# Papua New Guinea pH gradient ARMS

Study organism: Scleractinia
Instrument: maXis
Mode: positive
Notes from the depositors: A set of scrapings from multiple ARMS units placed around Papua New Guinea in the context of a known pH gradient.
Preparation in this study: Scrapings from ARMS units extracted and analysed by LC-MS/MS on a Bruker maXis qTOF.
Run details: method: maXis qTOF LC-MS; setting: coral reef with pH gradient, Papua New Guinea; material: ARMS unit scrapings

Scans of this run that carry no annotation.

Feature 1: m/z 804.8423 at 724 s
LARGE (above 15% of base peak): 158.960 226.953 362.927 430.912 498.899 566.877 655.880 702.845 702.878 801.685
SMALL (below 15%): 430.728 530.872 673.896 801.789

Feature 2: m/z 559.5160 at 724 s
LARGE (above 15% of base peak): 158.963 226.952 559.518
SMALL (below 15%): 174.015 200.948 216.924 218.918 273.174 294.942 355.161 430.919 434.893 556.415 557.373

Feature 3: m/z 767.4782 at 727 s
LARGE (above 15% of base peak): 226.952 294.939 362.925 430.918 767.477
SMALL (below 15%): 158.964 270.982 295.964 472.914 498.901 537.911 566.942 584.428 694.830

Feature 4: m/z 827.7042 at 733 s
LARGE (above 15% of base peak): 158.967 217.001 226.951 362.931 420.886 430.913 498.891 702.849 744.857 827.706
SMALL (below 15%): 199.998 227.956 265.956 540.901

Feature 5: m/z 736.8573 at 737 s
LARGE (above 15% of base peak): 226.951 362.928 430.912 498.902 566.878
SMALL (below 15%): 158.964 242.921 270.968 294.966 352.910 378.915 502.876 694.825 702.862

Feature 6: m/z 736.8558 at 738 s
LARGE (above 15% of base peak): 158.964 226.950 362.930 430.912 498.902 566.892 634.881 702.858
SMALL (below 15%): 90.977 294.939 315.335 364.930 490.885 532.892

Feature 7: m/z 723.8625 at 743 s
LARGE (above 15% of base peak): 158.963 226.953 336.933 362.926 430.918 469.939 498.894 540.887 566.892 608.884 610.904 685.431 686.692 703.851

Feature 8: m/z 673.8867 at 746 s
LARGE (above 15% of base peak): 90.977 129.989 158.967 197.975 200.952 226.950 227.961 243.939 265.961 430.918
SMALL (below 15%): 362.928 472.905 498.903 627.179

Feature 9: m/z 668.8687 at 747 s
LARGE (above 15% of base peak): 158.962 226.952 294.940 362.926 430.916 431.919 566.894
SMALL (below 15%): 176.979 231.174 259.922 268.960 295.931 498.902 634.876

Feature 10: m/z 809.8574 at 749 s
LARGE (above 15% of base peak): 135.002 200.956 226.951 265.963 336.927 362.931 391.980 401.930 404.910 430.915 469.929 472.910
SMALL (below 15%): 150.132 158.966

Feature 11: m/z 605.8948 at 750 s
LARGE (above 15% of base peak): 158.963 197.972 200.952 226.951 227.980 232.889 235.136 241.004 265.962 311.919
SMALL (below 15%): 129.984 242.926 243.939 278.172

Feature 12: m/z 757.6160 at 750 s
LARGE (above 15% of base peak): 226.952 265.966 270.975 294.935 352.893 362.922 370.259 430.911 433.230 445.237 472.901 474.934 626.923 757.615

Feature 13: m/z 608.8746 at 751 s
LARGE (above 15% of base peak): 200.953 226.952 242.919 265.962 294.940 336.924 362.925 404.918 430.906
SMALL (below 15%): 267.965 311.923 447.897 473.912 515.923

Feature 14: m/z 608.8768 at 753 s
LARGE (above 15% of base peak): 200.951 226.953 265.960 270.973 294.941 298.910 320.139 336.926 363.942 404.929 406.951 430.898 498.886 566.884

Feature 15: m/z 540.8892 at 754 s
LARGE (above 15% of base peak): 129.986 135.003 158.966 197.979 200.953 226.864 226.953 254.278 306.984 362.944
SMALL (below 15%): 243.036 265.960 268.960 268.983

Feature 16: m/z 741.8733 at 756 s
LARGE (above 15% of base peak): 90.041 158.965 200.954 226.949 265.963 268.955 336.927 362.925 404.901 430.913 472.890
SMALL (below 15%): 401.943 433.225 559.879

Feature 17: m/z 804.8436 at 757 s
LARGE (above 15% of base peak): 158.962 226.952 362.925 430.914 498.901 634.881 801.689
SMALL (below 15%): 227.957 294.935 363.926 551.510 566.888 599.155 802.714

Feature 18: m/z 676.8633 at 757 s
LARGE (above 15% of base peak): 129.989 134.999 226.951 242.927 265.967 268.962 270.982 336.930 401.937 404.911 430.907 431.929 469.916 472.907

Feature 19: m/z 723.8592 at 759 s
LARGE (above 15% of base peak): 158.961 226.951 270.978 294.948 313.267 336.927 362.928 404.905 430.292 430.911 473.899 518.938 540.880 566.882

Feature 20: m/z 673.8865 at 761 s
LARGE (above 15% of base peak): 150.929 158.965 200.959 221.966 226.950 265.961 266.977 305.211 334.930 336.929 362.931 423.168 430.904 447.904

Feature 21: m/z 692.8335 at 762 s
LARGE (above 15% of base peak): 158.966 200.948 218.921 226.951 228.954 265.964 270.972 284.933 322.158 431.911 475.957 491.002 498.905 674.705

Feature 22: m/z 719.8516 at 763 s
LARGE (above 15% of base peak): 158.965 226.952 242.927 270.988 310.908 331.926 336.923 351.141 362.928 378.903 430.916 447.876 469.914 584.512

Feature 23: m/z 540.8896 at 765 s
LARGE (above 15% of base peak): 135.002 200.953 226.949 265.956
SMALL (below 15%): 173.073 197.979 201.958 261.193 268.956 270.283 283.301 325.203 383.070 454.332

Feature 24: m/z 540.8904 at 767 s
LARGE (above 15% of base peak): 135.005 158.961 197.971 200.952 226.952 244.938 539.202
SMALL (below 15%): 129.985 202.992 242.925 243.973 250.173 265.952 270.980

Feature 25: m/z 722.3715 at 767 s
LARGE (above 15% of base peak): 158.962 216.927 226.952 243.946 265.963 336.928 362.922 404.913 430.911 702.878
SMALL (below 15%): 311.942 449.234 544.878 608.871

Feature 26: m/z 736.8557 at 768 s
LARGE (above 15% of base peak): 158.963 226.950 362.922 430.912 498.903 566.889 702.857
SMALL (below 15%): 363.937 431.901 465.046 465.909 532.889 634.858 634.894

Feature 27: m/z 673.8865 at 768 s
LARGE (above 15% of base peak): 158.964 200.951 216.924 226.953 247.166 265.969 294.940 336.924 362.928 378.914 389.312 450.868 559.501 671.468

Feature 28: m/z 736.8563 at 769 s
LARGE (above 15% of base peak): 158.966 226.951 362.925 430.912
SMALL (below 15%): 174.931 227.958 295.953 381.296 401.941 446.909 498.901 566.892 634.872 702.857

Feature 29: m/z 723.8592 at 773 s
LARGE (above 15% of base peak): 216.063 226.949 265.957 313.276 362.936 363.937 380.947 392.165 430.910 472.964 566.898 685.437 702.678 721.574

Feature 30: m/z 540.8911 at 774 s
LARGE (above 15% of base peak): 129.988 200.952 226.951 336.932
SMALL (below 15%): 135.003 158.961 179.073 227.960 265.965 270.977 310.922 481.175 538.275 538.326

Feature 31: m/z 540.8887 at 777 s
LARGE (above 15% of base peak): 135.001 200.953 226.952 265.959 266.966 270.981 294.934 336.930 356.891
SMALL (below 15%): 129.991 130.026 242.917 404.907 405.334

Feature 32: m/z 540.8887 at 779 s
LARGE (above 15% of base peak): 129.986 135.005 200.953 226.950
SMALL (below 15%): 63.063 135.023 197.974 201.957 204.991 237.152 239.093 270.986 310.923 492.549

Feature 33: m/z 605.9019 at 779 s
LARGE (above 15% of base peak): 129.989 158.964 200.952 226.952 227.953 242.928 265.961 298.920 333.944 366.905
SMALL (below 15%): 197.978 404.939 408.310 430.975

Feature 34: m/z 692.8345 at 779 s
LARGE (above 15% of base peak): 158.967 216.923 226.953 227.954 294.937 336.938 352.890 362.939 430.926 431.917 570.874
SMALL (below 15%): 218.918 353.916 689.485

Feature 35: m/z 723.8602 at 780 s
LARGE (above 15% of base peak): 158.964 200.956 226.952 228.952 265.960 294.933 362.928 430.914 491.895 500.914 566.895 634.883 673.881 685.437

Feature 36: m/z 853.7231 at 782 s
LARGE (above 15% of base peak): 150.133 158.961 226.953 362.925 378.906 379.923 430.906 447.898 472.925 498.886 515.882 556.855 608.887 853.720

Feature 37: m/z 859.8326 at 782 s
LARGE (above 15% of base peak): 129.983 158.965 226.951 242.924 270.974 294.940 362.918 420.879 430.915 448.889 498.900 634.864 728.992 792.571

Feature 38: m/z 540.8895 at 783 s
LARGE (above 15% of base peak): 135.007 136.000 158.965 200.951 226.952 268.961 303.153 332.262 471.787
SMALL (below 15%): 106.949 182.979 201.957 227.953 255.127

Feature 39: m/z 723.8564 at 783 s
LARGE (above 15% of base peak): 158.973 200.950 226.951 270.984 362.928 413.250 430.916 469.920 566.884 639.846 676.869 685.446 721.312
SMALL (below 15%): 130.997

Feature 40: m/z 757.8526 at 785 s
LARGE (above 15% of base peak): 216.927 226.950 265.961 362.926 401.936 420.882 430.916 472.888 608.883 624.841 741.869
SMALL (below 15%): 158.960 537.933 688.428

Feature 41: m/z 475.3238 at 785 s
LARGE (above 15% of base peak): 475.326
SMALL (below 15%): 135.001 158.985 200.945 202.066 202.958 218.804 227.965 340.940 373.245 421.181 458.367 473.305 473.332

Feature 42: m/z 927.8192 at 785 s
LARGE (above 15% of base peak): 226.954 227.014 242.929 265.962 362.927 430.913 498.911 566.880 608.881 838.846 881.806
SMALL (below 15%): 702.897 805.810 924.767

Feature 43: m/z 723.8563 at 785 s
LARGE (above 15% of base peak): 158.964 226.952 227.961 362.935 366.806 420.887 430.909 431.914 472.903 540.906 566.891 608.867 702.862 721.518

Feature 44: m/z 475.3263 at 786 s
LARGE (above 15% of base peak): 475.325
SMALL (below 15%): 108.946 135.007 155.064 158.964 192.085 200.953 203.080 204.071 219.854 226.948 369.177 374.207 473.310

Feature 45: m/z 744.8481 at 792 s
LARGE (above 15% of base peak): 158.966 200.949 226.952 242.926 294.939 336.926 362.928 378.890 404.917 446.883 472.904 540.893 566.880 608.875

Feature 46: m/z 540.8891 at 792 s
LARGE (above 15% of base peak): 158.966 200.953 226.955
SMALL (below 15%): 108.949 135.000 176.933 182.082 242.930 244.926 249.203 251.085 267.126 308.889 362.924

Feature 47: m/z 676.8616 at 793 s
LARGE (above 15% of base peak): 158.965 200.952 226.953 242.925 336.928 362.925 404.917 430.920
SMALL (below 15%): 135.007 378.911 379.920 446.889 498.924 514.879

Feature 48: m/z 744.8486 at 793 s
LARGE (above 15% of base peak): 158.966 200.952 226.952 228.960 242.930 336.928 362.925 404.914 430.920 446.896
SMALL (below 15%): 336.974 405.903 472.903 577.870

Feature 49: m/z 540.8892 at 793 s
LARGE (above 15% of base peak): 200.953 226.951
SMALL (below 15%): 106.952 150.063 158.965 174.934 202.993 221.116 237.901 242.924 243.940 310.929 378.910 447.905

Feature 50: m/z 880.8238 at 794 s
LARGE (above 15% of base peak): 158.965 226.951 227.957 336.928 362.929 404.914 430.916 472.903 498.900 538.918 540.888 566.879 608.884
SMALL (below 15%): 409.155

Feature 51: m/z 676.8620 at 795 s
LARGE (above 15% of base peak): 108.949 158.962 200.952 201.961 226.950 267.995 288.920 336.925 337.919 356.911 362.924 378.909
SMALL (below 15%): 399.916 514.886

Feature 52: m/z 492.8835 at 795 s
LARGE (above 15% of base peak): 220.935 226.952 288.921
SMALL (below 15%): 90.977 158.963 221.939 222.932 227.227 238.944 280.898 289.908 356.072 403.258 434.892

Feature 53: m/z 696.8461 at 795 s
LARGE (above 15% of base peak): 226.952 288.923
SMALL (below 15%): 90.979 141.149 158.962 159.962 175.032 220.933 289.926 290.931 340.926 356.911 398.896 424.895

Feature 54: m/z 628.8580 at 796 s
LARGE (above 15% of base peak): 288.924
SMALL (below 15%): 158.967 200.950 220.936 226.952 289.924 292.925 350.894 355.067 356.911 422.901 424.889 486.861 626.810

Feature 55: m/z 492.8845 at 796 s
LARGE (above 15% of base peak): 158.965 220.936 288.922
SMALL (below 15%): 221.947 238.944 260.904 275.795 289.170 296.921 347.959 350.901 404.890 418.875 468.819

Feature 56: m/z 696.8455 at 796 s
LARGE (above 15% of base peak): 158.965 226.954 288.923 424.898
SMALL (below 15%): 290.030 290.916 292.912 336.933 356.912 418.896 492.889 498.872 628.883 692.765

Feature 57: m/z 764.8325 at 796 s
LARGE (above 15% of base peak): 158.967 226.952 288.921 356.912 363.934 424.898 430.920 486.898 492.896
SMALL (below 15%): 174.940 289.925 362.926 431.901 628.890

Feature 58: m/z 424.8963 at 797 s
LARGE (above 15% of base peak): 214.919 220.933 221.929 226.951 232.935 256.882 288.923 304.013 304.913 313.208 362.270 371.165 394.317 423.243

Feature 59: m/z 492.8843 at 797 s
LARGE (above 15% of base peak): 220.935 288.924
SMALL (below 15%): 104.915 158.966 220.969 222.938 238.950 256.907 304.918 331.885 350.889 356.907 428.850 491.290

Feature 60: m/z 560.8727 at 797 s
LARGE (above 15% of base peak): 220.934 288.921
SMALL (below 15%): 188.934 221.939 238.949 270.912 289.920 386.865 418.887 440.843 451.487 454.868 487.870 498.490

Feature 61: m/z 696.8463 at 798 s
LARGE (above 15% of base peak): 158.964 226.952 288.923 288.967 289.925 350.939 356.907 374.184 424.830 486.875 490.819
SMALL (below 15%): 220.933 558.851 559.325

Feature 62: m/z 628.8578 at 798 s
LARGE (above 15% of base peak): 220.935 226.955 288.922 424.907 486.864
SMALL (below 15%): 106.947 221.942 227.960 278.911 289.924 304.889 356.900 540.906 617.775

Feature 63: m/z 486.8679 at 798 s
LARGE (above 15% of base peak): 220.935 282.902 286.806 300.915 350.896 407.860
SMALL (below 15%): 90.978 158.969 216.925 222.940 236.916 288.923 310.884 392.876

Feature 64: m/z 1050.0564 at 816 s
LARGE (above 15% of base peak): 129.052
SMALL (below 15%): 107.968 130.051 132.012 288.923 294.935 555.865 708.955 892.690 894.701 899.148 943.975 984.748 1005.967

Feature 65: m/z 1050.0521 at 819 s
LARGE (above 15% of base peak): 129.053 270.971 871.207
SMALL (below 15%): 132.906 226.957 284.166 423.242 728.777 803.936 879.196 920.627 944.022 945.031 1005.956
